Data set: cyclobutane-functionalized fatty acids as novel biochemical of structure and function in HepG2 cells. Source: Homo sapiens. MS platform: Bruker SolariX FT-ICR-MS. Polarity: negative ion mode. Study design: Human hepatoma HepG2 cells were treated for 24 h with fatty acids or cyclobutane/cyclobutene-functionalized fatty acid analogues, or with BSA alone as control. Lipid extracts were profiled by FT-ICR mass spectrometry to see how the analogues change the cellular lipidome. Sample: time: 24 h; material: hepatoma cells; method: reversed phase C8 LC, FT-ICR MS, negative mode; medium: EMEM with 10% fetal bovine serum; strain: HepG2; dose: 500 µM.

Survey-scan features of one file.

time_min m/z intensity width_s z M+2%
25.63 715.469 1.2e5 11 - -
25.66 599.452 1.2e5 9 - -
25.69 598.458 1.2e5 13 - -
25.70 1125.709 1.3e5 13 - -
25.70 1026.219 1.2e5 9 - -
25.73 370.269 1.3e5 18 2 -
25.73 1132.740 1.1e5 17 - -
25.75 804.536 1.4e5 6 - -
25.75 814.576 1.4e5 19 - -
25.75 804.575 1.2e5 17 - -
25.75 275.531 8.2e4 24 - -
25.76 777.528 1.1e5 8 - -
25.76 270.859 7.9e4 21 - -
25.78 790.562 8.6e4 11 - -
25.79 779.522 1.3e5 11 - -
25.79 1096.760 1.2e5 8 - -
25.82 723.500 1.0e5 9 - -
25.82 824.523 8.3e4 11 - -
25.84 1031.778 1.3e5 7 - -
25.84 832.589 9.2e4 6 - -
25.85 395.279 7.1e4 9 - -
25.87 858.502 1.4e5 11 - -
25.87 812.503 1.2e5 19 - -
25.87 859.667 1.1e5 30 - -
25.88 766.491 1.3e5 8 - -
25.88 826.559 1.1e5 10 - -
25.88 1125.708 9.1e4 4 - -
25.90 611.533 1.4e5 13 - -
25.92 806.555 1.4e5 12 - -
25.92 1043.733 1.2e5 11 - -
25.92 1558.003 1.1e5 7 - -
25.94 1030.670 1.3e5 10 - -
25.95 875.596 1.4e5 25 - -
25.95 832.573 1.1e5 6 - -
25.97 850.533 8.2e4 9 - -
25.98 808.578 1.0e5 12 - -
26.03 918.589 1.3e5 10 - -
26.04 740.467 1.2e5 21 - -
26.04 854.559 1.1e5 13 - -
26.04 842.613 1.1e5 8 - -
26.04 808.489 1.0e5 11 - -
26.06 1361.001 1.2e5 17 - -
26.07 1481.980 1.4e5 11 - -
26.07 817.602 1.4e5 8 - -
26.09 804.575 1.2e5 6 - -
26.09 963.651 1.1e5 7 - -
26.12 275.531 7.8e4 32 - -
26.18 819.552 8.1e4 15 - -
26.21 747.565 1.4e5 36 - -
26.21 933.711 1.1e5 17 - -
26.22 1013.711 1.0e5 7 - -
26.22 249.198 9.9e4 131 - -
26.24 770.533 1.3e5 12 - -
26.24 1534.124 7.9e4 6 - -
26.25 1050.694 1.4e5 8 1 -
26.25 256.192 1.2e5 22 - -
26.25 264.195 1.0e5 13 - -
26.27 1549.022 1.4e5 15 - -
26.27 511.400 1.0e5 9 3 -
26.28 992.657 1.4e5 8 - -
26.28 255.525 1.3e5 8 - -
26.30 792.515 1.3e5 12 - -
26.31 1039.724 1.1e5 15 - -
26.31 801.528 1.1e5 16 - -
26.31 653.523 6.4e4 5 - -
26.33 715.496 8.2e4 11 - -
26.37 967.671 9.0e4 12 - -
26.39 850.585 8.3e4 5 - -
26.40 756.528 1.0e5 12 - -
26.40 774.510 9.7e4 8 - -
26.45 859.667 1.1e5 23 - -
26.48 878.565 8.4e4 7 - -
26.51 815.543 1.2e5 13 - -
26.51 857.652 8.8e4 12 - -
26.52 986.683 1.3e5 10 - -
26.52 344.257 1.1e5 8 3 -
26.52 785.495 9.7e4 8 - -
26.52 268.202 6.3e4 10 - -
26.54 1168.713 1.4e5 6 - -
26.55 1730.146 1.3e5 7 1 -
26.55 806.516 8.1e4 6 - -
26.57 248.191 1.2e5 8 - -
26.57 247.524 1.2e5 5 - -
26.57 335.584 8.7e4 5 - -
26.58 1537.036 1.3e5 18 - -
26.58 1474.017 1.3e5 13 - -
26.58 756.527 1.2e5 7 - -
26.58 358.257 1.2e5 19 - -
26.58 779.500 9.5e4 11 - -
26.58 699.481 6.9e4 8 - -
26.58 275.531 6.2e4 13 - -
26.60 262.858 7.7e4 27 - -
26.61 1141.741 1.2e5 5 - -
26.61 854.558 1.0e5 15 - -
26.61 826.559 9.3e4 9 - -
26.61 143.312 8.4e4 13 - -
26.63 1536.029 1.2e5 11 - -
26.63 1475.019 1.1e5 12 1 -
26.64 760.495 1.2e5 11 - -
26.64 800.523 1.1e5 16 - -
